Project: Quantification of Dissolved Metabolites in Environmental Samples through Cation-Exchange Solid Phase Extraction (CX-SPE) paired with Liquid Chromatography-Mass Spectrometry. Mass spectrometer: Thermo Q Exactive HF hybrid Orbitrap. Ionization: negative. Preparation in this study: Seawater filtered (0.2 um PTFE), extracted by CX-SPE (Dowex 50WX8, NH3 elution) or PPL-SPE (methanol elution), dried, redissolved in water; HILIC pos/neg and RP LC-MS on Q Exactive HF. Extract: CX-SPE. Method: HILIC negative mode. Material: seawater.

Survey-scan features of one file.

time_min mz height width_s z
15.06 598.740 4.7e4 4 -
15.07 61.003 1.4e5 12 -
15.07 147.029 7.0e4 25 -
15.07 203.056 6.5e4 13 -
15.07 402.805 5.0e4 8 -
15.07 272.024 4.6e4 6 -
15.07 262.954 4.4e4 7 -
15.07 162.982 4.2e4 8 -
15.09 260.874 2.2e5 14 -
15.09 191.019 1.4e5 12 -
15.09 170.996 7.2e4 53 -
15.09 380.823 6.5e4 8 -
15.09 61.027 4.2e4 5 -
15.11 300.866 9.5e4 16 -
15.12 366.839 5.5e4 6 -
15.12 406.831 4.8e4 13 -
15.12 348.870 4.6e4 13 -
15.14 224.906 2.3e5 80 -
15.17 122.035 2.7e5 5 -
15.17 114.935 7.9e4 10 -
15.19 141.000 1.1e5 5 -
15.21 157.011 4.8e4 9 -
15.22 264.899 1.5e5 80 -
15.22 173.957 1.3e5 77 -
15.22 237.125 8.2e4 135 -
15.22 286.913 5.6e4 27 -
15.22 93.020 4.1e4 12 -
15.24 208.934 1.5e5 35 -
15.24 330.871 1.0e5 39 -
15.24 436.835 5.0e4 35 -
15.25 235.954 6.6e4 14 -
15.25 212.878 5.6e4 36 -
15.25 195.051 4.9e4 37 -
15.27 210.932 5.6e4 50 -
15.27 215.094 4.0e4 14 -
15.29 117.020 5.5e4 4 -
15.29 122.024 5.1e4 9 -
15.29 237.090 4.4e4 19 -
15.32 61.996 2.3e5 7 -
15.34 199.073 4.2e4 42 -
15.35 243.993 1.7e5 18 -
15.35 174.954 8.7e4 49 -
15.40 112.486 4.2e4 19 -
15.42 141.000 1.3e5 16 -
15.42 61.004 5.2e4 17 -
15.43 66.009 3.0e5 9 -
15.43 93.008 2.5e5 4 -
15.43 116.024 1.7e5 9 -
15.43 202.073 1.5e5 24 -
15.43 89.013 1.2e5 6 -
15.43 210.079 8.6e4 18 -
15.43 158.047 8.5e4 8 -
15.43 104.024 7.7e4 12 -
15.43 199.062 7.6e4 6 -
15.43 156.056 7.5e4 7 -
15.43 117.020 7.5e4 3 -
15.43 200.094 7.1e4 15 -
15.43 158.035 6.0e4 8 -
15.43 132.020 5.9e4 27 -
15.43 239.106 5.8e4 5 -
15.43 143.035 5.7e4 9 -
15.43 162.030 5.6e4 25 -
15.43 255.100 5.1e4 21 -
15.43 172.051 4.9e4 21 -
15.43 79.029 4.8e4 21 -
15.43 155.035 4.7e4 28 -
15.43 217.073 4.3e4 21 -
15.43 149.035 4.2e4 38 -
15.43 150.970 4.2e4 11 -
15.43 146.046 4.1e4 7 -
15.43 148.062 4.0e4 36 -
15.47 61.001 3.0e5 5 -
15.47 155.946 6.0e4 48 -
15.48 270.008 1.0e5 13 -
15.52 232.925 1.3e5 57 -
15.55 134.864 4.0e4 10 -
15.56 192.331 4.1e4 14 -
15.58 142.040 7.1e4 16 -
15.58 212.016 6.4e4 28 -
15.58 188.094 5.6e4 27 -
15.58 169.051 5.2e4 7 -
15.58 94.040 4.2e4 34 -
15.58 123.030 4.0e4 12 -
15.60 189.040 1.1e5 14 -
15.60 114.935 7.9e4 20 -
15.60 370.864 6.6e4 15 -
15.60 112.039 6.3e4 47 -
15.60 146.965 5.0e4 25 -
15.63 212.131 5.9e4 39 -
15.66 132.867 6.5e4 67 -
15.68 114.935 8.9e4 8 -
15.71 143.107 1.2e5 122 -
15.73 122.035 3.2e5 12 1
15.73 182.971 4.7e4 17 -
15.78 195.992 1.8e5 11 -
15.78 99.925 8.8e4 4 -
15.78 78.958 4.3e4 36 -
15.78 195.906 4.1e4 11 -
15.79 194.940 4.4e4 48 -
15.79 61.004 4.3e4 12 -
15.79 235.122 4.3e4 68 -
15.79 135.970 4.0e4 22 -
15.81 175.024 1.6e5 14 -
15.83 61.996 2.2e5 3 -
15.83 61.001 2.1e5 8 -
15.84 161.893 8.5e4 19 -
15.84 318.849 4.8e4 19 -
15.86 234.872 9.1e4 18 -
15.86 236.870 7.0e4 21 -
15.86 239.871 6.6e4 16 -
15.88 162.893 2.0e5 22 -
15.88 160.892 1.5e5 17 -
15.88 240.871 1.4e5 19 -
15.89 238.870 1.2e5 21 -
15.89 237.871 1.1e5 21 -
15.89 158.892 8.8e4 15 -
15.91 159.893 1.3e5 21 -
15.91 94.004 8.5e4 17 -
15.91 164.895 8.1e4 23 -
15.93 156.894 1.3e5 23 -
15.93 242.873 6.9e4 13 -
15.98 168.041 4.2e4 14 -
15.99 114.935 8.7e4 5 -
15.99 245.972 4.6e4 22 -
15.99 176.046 4.3e4 7 -
16.01 114.019 1.3e5 203 -
16.01 108.039 7.3e4 31 -
16.01 117.020 4.9e4 21 -
16.01 211.074 4.4e4 36 -
16.04 116.982 6.5e4 36 -
16.06 139.006 9.5e4 13 -
16.06 165.078 7.8e4 27 -
16.06 212.017 5.6e4 21 -
16.06 207.088 5.1e4 13 -
16.06 139.937 5.1e4 56 -
16.06 187.098 4.3e4 15 -
16.06 93.045 4.0e4 35 -
16.06 135.038 4.0e4 13 -
16.07 255.100 4.5e4 17 -
16.09 243.100 4.7e4 27 -
16.11 238.109 6.0e4 16 -
16.12 109.941 6.8e4 58 -
16.14 212.132 6.4e4 75 -
16.16 114.935 9.8e4 144 -
16.16 61.027 6.5e4 65 -
16.16 157.011 4.2e4 21 -
16.22 61.997 2.4e5 5 -
16.24 61.001 2.4e5 7 -
16.25 117.018 2.9e5 16 -
16.27 196.903 5.5e4 12 -
16.29 161.009 1.2e5 11 -
16.29 136.891 6.9e4 20 -
16.30 195.906 1.6e5 28 -
16.30 272.884 1.5e5 24 -
16.30 118.926 5.9e4 19 -
16.30 235.953 4.0e4 9 -
16.32 117.928 2.1e5 21 -
16.34 114.933 1.0e5 27 -
16.35 212.016 4.5e4 12 -
16.37 122.035 2.8e5 10 -
16.39 139.975 4.3e4 89 -
16.40 116.934 4.2e4 38 -
16.47 61.997 2.4e5 4 -
16.52 198.954 1.0e5 229 -
16.58 139.006 7.9e4 43 -
16.58 223.987 4.2e4 12 -
16.60 212.018 6.1e4 12 -
16.65 61.001 2.0e5 11 -
16.65 272.019 5.0e4 108 -
16.67 136.942 1.7e5 58 -
16.67 110.939 1.2e5 45 -
16.77 217.976 5.1e4 18 -
16.78 141.000 1.4e5 96 -
16.80 212.131 6.0e4 12 -
16.85 108.056 9.5e4 45 -
16.85 131.993 9.4e4 13 -
16.85 212.016 4.5e4 14 -
16.86 258.922 5.9e4 59 -
16.86 157.011 5.8e4 13 -
16.86 283.629 5.5e4 390 -
16.86 137.071 4.4e4 20 -
16.86 93.017 4.0e4 11 -
16.88 112.003 4.7e4 19 -
16.90 183.988 1.0e5 17 -
16.90 125.899 6.3e4 45 -
16.90 61.015 4.3e4 7 -
16.91 113.035 1.1e5 78 -
16.91 320.896 7.6e4 62 -
16.91 212.018 6.9e4 39 -
16.91 213.966 4.1e4 19 -
16.93 133.051 3.3e5 33 -
16.93 124.051 2.8e5 59 -
16.93 191.057 1.1e5 16 -
16.93 225.089 9.7e4 29 -
16.93 178.062 9.6e4 16 -
16.93 117.020 7.2e4 8 -
16.93 61.027 6.0e4 12 -
16.93 298.914 5.1e4 37 -
16.93 188.094 4.4e4 19 -
16.93 110.071 4.2e4 22 -
16.95 119.024 1.6e5 58 -
16.95 227.090 4.5e4 31 -
16.98 229.084 4.8e4 25 -
16.98 158.055 4.0e4 67 -
17.00 241.085 5.3e4 36 -
17.00 147.056 4.4e4 46 -
17.03 61.002 1.7e5 8 -
17.03 164.065 4.7e4 10 -
17.03 227.093 4.5e4 10 -
17.03 207.088 4.3e4 36 -
17.04 191.019 1.9e5 329 -
17.08 199.073 5.4e4 36 -
17.09 123.019 9.4e4 25 -
17.09 143.035 6.7e4 12 -
17.09 115.029 6.4e4 22 -
17.09 218.068 5.3e4 31 -
17.09 111.008 5.0e4 28 -
17.09 115.014 4.6e4 39 -
17.09 189.041 4.1e4 46 -
17.11 127.050 9.5e4 65 -
17.11 160.935 4.1e4 13 -
17.13 206.047 7.7e4 13 -
17.16 212.131 6.2e4 18 -
17.16 239.140 4.8e4 53 -
17.18 114.933 3.2e5 15 -
17.18 272.884 3.2e5 15 -
17.18 118.926 2.1e5 14 -
17.18 192.911 1.4e5 15 -
17.18 196.903 1.2e5 13 -
17.18 178.903 7.7e4 15 -
17.18 244.875 7.2e4 10 -
17.18 273.884 5.7e4 18 -
17.18 132.899 5.2e4 13 -
17.19 216.854 4.4e4 10 -
17.19 176.895 4.1e4 18 -
17.21 136.891 2.2e5 13 -
17.21 135.894 1.0e5 13 -
17.21 61.027 5.8e4 26 -
17.21 220.936 5.1e4 96 -
17.21 78.958 4.9e4 72 -
17.22 99.925 2.3e5 16 -
17.22 61.001 1.9e5 8 -
17.22 143.915 8.0e4 24 -
17.22 138.910 6.9e4 13 -
17.22 227.086 5.3e4 57 -
17.22 149.035 5.2e4 9 -
17.22 316.891 4.3e4 10 -
17.22 137.054 4.3e4 31 -
17.22 284.868 4.0e4 12 -
17.24 96.976 3.3e5 33 -
17.26 293.176 7.4e4 177 -
17.39 61.002 2.2e5 7 -
17.49 227.089 4.0e4 12 -
17.50 209.009 9.7e4 11 -
17.50 239.140 4.1e4 37 -
17.52 108.019 2.6e5 49 -
17.52 113.035 1.2e5 59 -
17.52 94.004 9.5e4 10 -
17.52 104.024 8.3e4 8 -
17.52 200.057 8.1e4 20 -
17.52 176.082 7.7e4 14 -
17.52 205.073 6.9e4 14 -
17.52 117.020 5.7e4 12 -
17.52 121.059 4.5e4 63 -
17.52 240.089 4.3e4 18 -
17.52 220.084 4.0e4 30 -
17.54 212.132 7.2e4 23 -
17.59 121.040 2.4e5 49 -
17.59 230.105 7.0e4 14 -
17.59 158.072 5.9e4 18 -
17.59 218.105 5.4e4 6 -
17.59 132.039 5.1e4 12 -
17.59 169.051 5.0e4 17 -
17.59 108.044 4.1e4 73 -
17.62 61.008 4.2e4 6 -
17.65 215.094 4.2e4 50 -
17.67 125.899 6.4e4 52 -
17.67 116.934 5.2e4 127 -
17.67 360.889 4.8e4 112 -
17.70 61.027 5.9e4 23 -
17.72 212.019 6.0e4 15 -
17.75 122.035 2.8e5 8 -
17.77 61.027 5.9e4 9 -
17.78 212.132 6.2e4 43 -
17.80 61.036 5.3e4 25 -
17.88 61.996 2.5e5 7 -
17.88 61.002 1.6e5 7 -
17.88 227.089 4.4e4 22 -
17.90 69.008 1.1e5 13 -
17.91 127.050 6.7e4 8 -
17.91 61.027 4.8e4 13 -
17.91 137.054 4.7e4 11 -
17.93 61.001 2.1e5 5 -
17.96 119.035 4.4e4 9 -
17.96 240.089 4.2e4 19 -
17.98 257.968 9.3e4 25 -
18.01 94.004 9.4e4 6 -
18.01 168.077 5.6e4 17 -
18.01 182.057 4.1e4 15 -
18.05 309.886 5.0e4 26 -
18.13 242.176 4.3e4 71 -
18.23 227.093 5.4e4 20 -
18.26 115.014 5.8e4 18 -
18.26 190.062 5.1e4 73 -
18.26 187.098 4.7e4 30 -
18.26 176.065 4.2e4 19 -
18.26 215.094 4.2e4 19 -
18.28 141.000 1.3e5 81 -
18.28 281.249 5.8e4 100 -
18.29 212.017 7.2e4 60 -
18.29 61.027 7.0e4 20 -
18.29 260.929 4.7e4 35 -
18.29 126.934 4.5e4 17 -
18.33 61.001 1.7e5 5 -
18.34 244.084 5.2e4 34 -
18.34 242.105 4.6e4 55 -
18.36 195.051 4.4e4 16 -
18.38 240.089 4.5e4 33 -
18.41 146.072 2.3e5 13 -
18.41 144.056 2.1e5 79 -
18.41 116.024 2.0e5 9 -
18.41 137.035 1.8e5 36 -
18.41 89.013 1.3e5 15 -
18.41 94.004 1.2e5 5 -
18.41 184.062 1.2e5 18 -
18.41 123.019 1.1e5 21 -
18.41 158.046 1.0e5 14 -
18.41 203.093 9.9e4 16 -
18.41 185.083 9.7e4 21 -
18.41 204.089 9.1e4 7 -
18.41 119.060 8.9e4 70 -
18.41 146.054 8.5e4 16 -
18.41 142.040 8.3e4 20 -
18.41 203.057 8.0e4 8 -
18.41 117.020 7.3e4 14 -
18.41 126.030 6.0e4 18 -
18.41 153.030 5.7e4 19 -
18.41 155.036 5.6e4 16 -
18.41 93.045 5.2e4 16 -
18.41 155.045 4.8e4 30 -
18.41 168.041 4.4e4 21 -
18.41 170.047 4.4e4 30 -
18.41 218.105 4.2e4 15 -
18.41 206.068 4.2e4 13 -
18.41 180.041 4.2e4 19 -
18.41 189.041 4.2e4 61 -
18.41 112.051 4.0e4 9 -
18.41 246.100 4.0e4 19 -
18.42 212.131 6.0e4 9 -
18.42 125.899 5.6e4 7 -
18.42 227.090 5.2e4 17 -
18.42 182.047 4.8e4 22 -
18.44 114.935 7.3e4 13 -
18.46 61.002 1.6e5 5 -
18.46 196.976 1.2e5 13 -
18.46 124.001 4.9e4 68 -
18.47 312.012 6.7e4 91 -
18.51 125.899 5.7e4 14 -
18.56 61.002 1.9e5 6 -
18.60 96.976 3.2e5 18 -
18.62 132.867 8.3e4 7 -
18.62 134.864 4.2e4 9 -
18.64 115.039 9.8e4 120 -
18.65 96.984 9.2e4 194 -
18.65 114.935 7.2e4 8 -
18.65 199.073 5.2e4 129 -
18.65 139.062 4.8e4 14 -
18.65 172.070 4.5e4 15 -
18.65 123.030 4.1e4 11 -
18.69 227.105 4.5e4 13 -
18.72 169.051 6.4e4 12 -
18.72 212.132 5.4e4 18 -
18.72 192.077 4.4e4 105 -
18.74 182.047 4.3e4 23 -
18.75 188.094 4.4e4 66 -
18.80 96.976 3.1e5 7 -
18.80 61.003 6.3e4 11 -
18.83 212.018 6.7e4 18 -
18.85 114.935 8.3e4 16 -
18.87 96.976 3.2e5 4 -
18.90 112.996 7.4e4 13 -
18.90 220.084 4.5e4 77 -
18.90 187.098 4.3e4 167 -
18.92 270.992 1.3e5 11 -
18.97 94.040 6.8e4 6 -
19.00 180.926 5.7e4 61 -
19.00 73.016 4.2e4 72 -
19.03 204.913 8.3e4 254 -
19.05 416.843 4.2e4 108 -
19.06 212.131 6.5e4 25 -
19.06 99.008 4.2e4 7 -
19.06 82.960 4.2e4 58 -
19.10 61.027 7.0e4 10 -
19.13 103.029 5.1e4 7 -
19.16 114.935 7.6e4 17 -
19.18 339.201 4.0e4 74 -
19.19 227.105 5.4e4 14 -
19.19 215.068 4.0e4 88 -
19.21 205.997 7.1e4 15 -
19.21 227.093 6.8e4 31 -
